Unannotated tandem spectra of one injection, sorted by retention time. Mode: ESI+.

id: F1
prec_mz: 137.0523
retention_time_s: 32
msms:
  92.0261: 4
  94.0413: 17
  95.0448: 2
  110.0379: 100
  111.0408: 3
  119.0373: 83
  120.0381: 12
  137.0488: 96

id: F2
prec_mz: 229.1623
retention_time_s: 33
msms:
  96.0839: 3
  98.0598: 2
  114.0636: 4
  116.0785: 2
  124.0821: 3
  126.0927: 2
  142.0896: 88
  143.0913: 5
  229.1591: 100

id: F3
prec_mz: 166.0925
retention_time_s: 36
msms:
  91.0500: 3
  93.0728: 10
  103.0589: 59
  104.0609: 10
  107.0564: 3
  118.0671: 3
  120.0839: 100
  121.0821: 2

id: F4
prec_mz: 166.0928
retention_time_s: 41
msms:
  91.0599: 5
  93.0687: 5
  103.0573: 65
  104.0602: 7
  107.0538: 3
  118.0703: 2
  119.0774: 3
  120.0831: 100
  121.0894: 10

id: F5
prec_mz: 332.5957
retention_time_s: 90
msms:
  130.0496: 19
  131.0501: 15
  184.1019: 31
  213.1262: 15
  227.1400: 15
  261.1272: 100
  262.1348: 15
  291.0844: 30
  292.0905: 53
  293.0961: 18

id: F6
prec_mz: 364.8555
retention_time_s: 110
msms:
  110.0744: 100
  120.0838: 66
  141.1062: 27
  156.0793: 40
  169.1014: 31
  235.1211: 46
  255.1497: 31
  284.1273: 41
  288.1505: 36
  289.1570: 19

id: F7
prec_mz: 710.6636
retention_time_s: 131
msms:
  226.2481: 58
  240.2677: 52
  635.8810: 48
  639.0959: 54
  639.2927: 60
  655.9172: 52
  656.1179: 72
  656.3209: 100
  656.5154: 51
  656.7162: 66

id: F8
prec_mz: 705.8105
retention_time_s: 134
msms:
  120.0851: 20
  129.1048: 100
  226.1215: 23
  240.1351: 15
  254.1620: 14
  341.1788: 12
  395.1702: 13
  401.1465: 14
  530.1921: 18
  579.9787: 14

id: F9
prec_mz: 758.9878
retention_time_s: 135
msms:
  187.0767: 26
  227.0727: 54
  245.0813: 23
  258.1176: 30
  286.1305: 17
  288.1269: 22
  316.1208: 100
  317.1332: 19
  387.1511: 61
  388.1581: 24

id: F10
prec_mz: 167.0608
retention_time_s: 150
msms:
  104.9843: 4
  115.0064: 13
  133.0169: 78
  134.0230: 5
  139.9859: 6
  149.0475: 6
  151.0285: 100
  152.0298: 11
  153.0269: 8
  167.0577: 6

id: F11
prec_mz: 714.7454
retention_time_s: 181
msms:
  110.0740: 69
  120.0847: 52
  129.1059: 100
  136.0796: 44
  187.1487: 35
  239.1519: 26
  251.1490: 25
  260.1071: 37
  300.1229: 25
  373.1862: 43

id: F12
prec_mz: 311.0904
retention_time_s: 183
msms:
  92.0524: 21
  108.0487: 46
  141.0567: 7
  154.0654: 16
  156.0148: 18
  156.0820: 100
  173.0625: 12
  218.0261: 16
  230.0835: 12
  245.1066: 31

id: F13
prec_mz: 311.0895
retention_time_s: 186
msms:
  92.0513: 34
  108.0480: 55
  127.0530: 8
  154.0639: 19
  156.0147: 17
  156.0807: 100
  173.0643: 11
  218.0270: 20
  230.0835: 13
  245.1066: 41

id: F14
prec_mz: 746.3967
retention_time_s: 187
msms:
  120.0824: 55
  129.1062: 47
  226.1279: 50
  644.3583: 100
  644.8480: 63
  645.3570: 47
  686.3794: 77
  686.5826: 99
  686.7764: 99
  686.9720: 45

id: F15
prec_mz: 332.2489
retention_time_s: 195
msms:
  85.0313: 60
  103.0424: 47
  129.0784: 29
  135.1212: 60
  144.1050: 100
  255.1621: 88

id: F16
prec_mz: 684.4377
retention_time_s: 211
msms:
  110.0753: 100
  120.0827: 52
  129.1052: 77
  136.0812: 24
  167.0934: 15
  171.1146: 14
  195.0871: 23
  213.0969: 16
  215.1009: 15
  226.1180: 17

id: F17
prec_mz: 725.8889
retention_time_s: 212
msms:
  110.0764: 73
  112.0891: 17
  120.0830: 58
  129.1056: 100
  136.0776: 27
  159.0906: 16
  186.1236: 21
  231.1298: 16
  235.1191: 21
  251.1178: 17

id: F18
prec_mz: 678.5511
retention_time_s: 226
msms:
  110.0770: 56
  120.0847: 68
  129.1054: 100
  136.0780: 27
  159.0954: 35
  186.1311: 24
  217.0844: 16
  231.1255: 24
  257.2017: 19
  590.3347: 22

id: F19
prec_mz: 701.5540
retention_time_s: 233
msms:
  110.0756: 35
  120.0844: 70
  129.1053: 100
  132.0841: 29
  136.0777: 25
  141.1062: 21
  159.0952: 33
  240.1330: 28
  243.1337: 28
  267.1175: 23

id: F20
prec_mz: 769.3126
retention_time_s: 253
msms:
  103.0554: 37
  110.0752: 21
  120.0836: 100
  129.1048: 64
  136.0787: 53
  159.0926: 27
  217.0900: 19
  227.1093: 33
  297.1570: 20
  704.3833: 21

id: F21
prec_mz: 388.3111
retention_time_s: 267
msms:
  85.0337: 8
  144.1063: 5
  229.1136: 10
  230.1145: 10
  231.1274: 5
  311.2193: 9
  312.2216: 5
  329.2409: 7
  386.1290: 21
  388.3061: 100

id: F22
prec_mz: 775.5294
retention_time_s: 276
msms:
  110.0771: 32
  120.0837: 100
  129.1055: 91
  136.0785: 38
  159.0967: 25
  186.1251: 29
  195.0857: 22
  280.1371: 18
  693.9727: 18
  723.3569: 20

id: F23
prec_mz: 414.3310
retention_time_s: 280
msms:
  85.0324: 40
  95.0882: 76
  109.1035: 44
  144.1058: 100
  337.2357: 25

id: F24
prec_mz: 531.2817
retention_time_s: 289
msms:
  118.0911: 13
  119.0888: 100
  120.0974: 9
  133.0627: 11
  135.0861: 14
  205.1023: 3
  263.1309: 11
  287.1255: 5

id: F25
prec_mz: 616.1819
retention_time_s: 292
msms:
  498.1513: 5
  499.1497: 2
  555.1683: 3
  556.1656: 2
  557.1626: 53
  558.1666: 18
  559.1692: 4
  614.1813: 6
  616.1746: 100

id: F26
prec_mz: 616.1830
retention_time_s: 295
msms:
  498.1500: 5
  499.1568: 2
  543.1411: 1
  555.1722: 2
  556.1697: 1
  557.1641: 42
  558.1652: 18
  559.1701: 2
  614.1801: 5
  616.1760: 100

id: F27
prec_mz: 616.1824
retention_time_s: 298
msms:
  498.1540: 5
  499.1557: 1
  555.1717: 3
  556.1689: 1
  557.1650: 46
  558.1660: 19
  559.1671: 3
  614.1848: 5
  616.1781: 100

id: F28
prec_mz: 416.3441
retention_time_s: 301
msms:
  85.0350: 2
  107.0901: 4
  119.0895: 12
  144.1062: 8
  219.2099: 2
  237.2171: 3
  339.2552: 9
  340.2572: 2
  357.2690: 2
  416.3384: 100

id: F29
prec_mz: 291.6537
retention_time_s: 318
msms:
  161.0969: 8
  233.1577: 15
  249.1886: 100
  250.1928: 38
  251.2069: 3

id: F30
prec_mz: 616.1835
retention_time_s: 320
msms:
  498.1567: 4
  499.1549: 2
  544.1539: 1
  555.1652: 4
  556.1702: 2
  557.1644: 49
  558.1679: 16
  559.1704: 3
  614.1801: 7
  616.1765: 100

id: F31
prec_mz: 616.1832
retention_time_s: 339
msms:
  498.1547: 7
  499.1574: 2
  539.9940: 2
  555.1696: 3
  557.1620: 54
  558.1656: 18
  559.1740: 4
  572.1615: 1
  614.1818: 7
  616.1758: 100

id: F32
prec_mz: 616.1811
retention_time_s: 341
msms:
  463.9079: 1
  498.1528: 7
  540.0215: 1
  555.1698: 2
  557.1644: 47
  558.1683: 17
  559.1682: 2
  598.1893: 2
  614.1862: 5
  616.1755: 100

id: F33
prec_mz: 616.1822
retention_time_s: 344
msms:
  146.9024: 1
  244.1194: 1
  498.1519: 4
  543.1484: 2
  555.1740: 4
  557.1606: 59
  558.1675: 19
  559.1667: 2
  614.1852: 6
  616.1765: 100

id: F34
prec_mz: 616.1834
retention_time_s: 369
msms:
  455.9884: 2
  498.1480: 9
  499.1348: 1
  555.1606: 3
  556.1656: 3
  557.1611: 48
  558.1700: 12
  559.1603: 5
  614.1713: 6
  616.1757: 100

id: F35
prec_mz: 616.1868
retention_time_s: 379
msms:
  361.2762: 5
  498.1548: 5
  499.1432: 9
  539.9935: 4
  555.1550: 4
  557.1641: 52
  558.1635: 26
  559.1786: 5
  614.1855: 6
  616.1785: 100

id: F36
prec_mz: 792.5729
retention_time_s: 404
msms:
  125.0030: 17
  131.0893: 13
  184.0768: 100
  185.0831: 9
  310.3093: 7
  341.3029: 8
  354.2791: 11
  651.5341: 83
  652.5409: 32
  653.5333: 13

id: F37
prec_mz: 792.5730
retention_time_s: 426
msms:
  91.0571: 6
  125.0043: 12
  131.0903: 7
  184.0769: 100
  310.3090: 5
  341.3071: 14
  354.2799: 10
  651.5353: 67
  652.5425: 37
  653.5428: 15

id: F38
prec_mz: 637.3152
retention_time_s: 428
msms:
  147.1219: 10
  337.0260: 52
  393.0886: 55
  394.0923: 11
  469.1169: 11
  525.1826: 49
  526.1841: 19
  581.2433: 100
  582.2462: 36
  637.3061: 9

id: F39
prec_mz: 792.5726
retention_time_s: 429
msms:
  125.0050: 11
  184.0783: 100
  267.2709: 6
  310.3173: 6
  341.3070: 9
  354.2763: 6
  385.2708: 6
  651.5370: 74
  652.5420: 33
  653.5472: 10

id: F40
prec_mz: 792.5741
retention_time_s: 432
msms:
  125.0036: 14
  131.0905: 7
  184.0776: 100
  185.0821: 10
  310.3101: 7
  341.3079: 14
  354.2793: 7
  651.5341: 91
  652.5377: 45
  653.5421: 18

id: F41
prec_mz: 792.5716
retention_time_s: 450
msms:
  105.0714: 9
  117.0727: 8
  125.0030: 12
  184.0772: 82
  310.3130: 8
  341.3057: 16
  354.2796: 13
  651.5331: 100
  652.5377: 40
  653.5438: 17

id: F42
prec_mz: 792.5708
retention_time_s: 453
msms:
  95.0879: 8
  125.0028: 9
  184.0768: 100
  310.3094: 7
  341.3070: 18
  354.2775: 9
  385.2734: 8
  651.5344: 96
  652.5389: 44
  653.5416: 16

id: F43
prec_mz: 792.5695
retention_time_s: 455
msms:
  117.0716: 7
  125.0038: 10
  184.0766: 78
  310.3143: 9
  341.3054: 14
  354.2760: 10
  385.2748: 6
  651.5317: 100
  652.5360: 45
  653.5444: 16

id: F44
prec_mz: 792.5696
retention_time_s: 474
msms:
  91.0556: 8
  125.0037: 12
  131.0894: 9
  184.0775: 74
  310.3120: 10
  341.3094: 12
  354.2811: 7
  651.5367: 100
  652.5406: 51
  653.5446: 14

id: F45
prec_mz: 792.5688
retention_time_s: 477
msms:
  119.0892: 8
  125.0035: 11
  184.0766: 75
  310.3089: 12
  341.3066: 16
  354.2826: 11
  385.2740: 8
  651.5356: 100
  652.5358: 53
  653.5463: 17

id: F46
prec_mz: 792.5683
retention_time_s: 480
msms:
  125.0043: 9
  131.0903: 6
  184.0780: 77
  310.3107: 10
  341.3065: 14
  354.2812: 9
  385.2772: 6
  651.5352: 100
  652.5392: 44
  653.5478: 19

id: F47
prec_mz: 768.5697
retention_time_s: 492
msms:
  119.0890: 9
  125.0028: 11
  184.0780: 100
  185.0807: 10
  341.3058: 71
  342.3133: 10
  625.5192: 8
  627.5340: 56
  628.5394: 35
  629.5377: 9

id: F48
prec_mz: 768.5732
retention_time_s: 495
msms:
  125.0043: 12
  184.0776: 100
  185.0792: 12
  310.3128: 10
  330.2818: 9
  341.3081: 63
  342.3127: 12
  625.5175: 8
  627.5356: 56
  628.5412: 23

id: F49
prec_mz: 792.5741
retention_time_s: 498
msms:
  125.0035: 21
  184.0774: 100
  185.0785: 9
  310.3138: 6
  341.3043: 11
  354.2826: 13
  651.5327: 57
  652.5388: 28
  653.5536: 21
  654.5497: 7

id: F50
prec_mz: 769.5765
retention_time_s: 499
msms:
  105.0712: 12
  125.0039: 18
  184.0779: 100
  330.2815: 10
  341.3070: 61
  342.3098: 10
  361.2840: 9
  627.5333: 57
  628.5427: 28
  629.5422: 7

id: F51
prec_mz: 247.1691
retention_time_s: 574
msms:
  107.0639: 15
  124.0919: 100
  148.0911: 21
  161.0963: 7
  165.1137: 6
  188.1093: 6
  206.1598: 5

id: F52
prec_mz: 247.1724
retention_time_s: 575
msms:
  107.0621: 16
  124.0908: 100
  125.0944: 3
  148.0893: 14
  149.0891: 4
  165.1199: 3
  189.1181: 3
  206.1580: 5
  230.1326: 2

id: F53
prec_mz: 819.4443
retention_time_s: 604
msms:
  110.0713: 26
  120.0835: 64
  129.1054: 100
  159.0960: 19
  209.1062: 16
  216.1047: 25
  229.0851: 18
  251.1443: 16
  272.1287: 17
  413.2262: 21

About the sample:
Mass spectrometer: micrOTOF-Q II
Preparation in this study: Heart tissue extracted into aqueous and organic phases; analysed by LC-MS on a micrOTOF-Q II.
Run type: pooled QC
Data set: Determinants of Chagas disease progression
Keywords: Chagas disease, Trypanosoma cruzi, heart, cardiac, GNPS, mouse
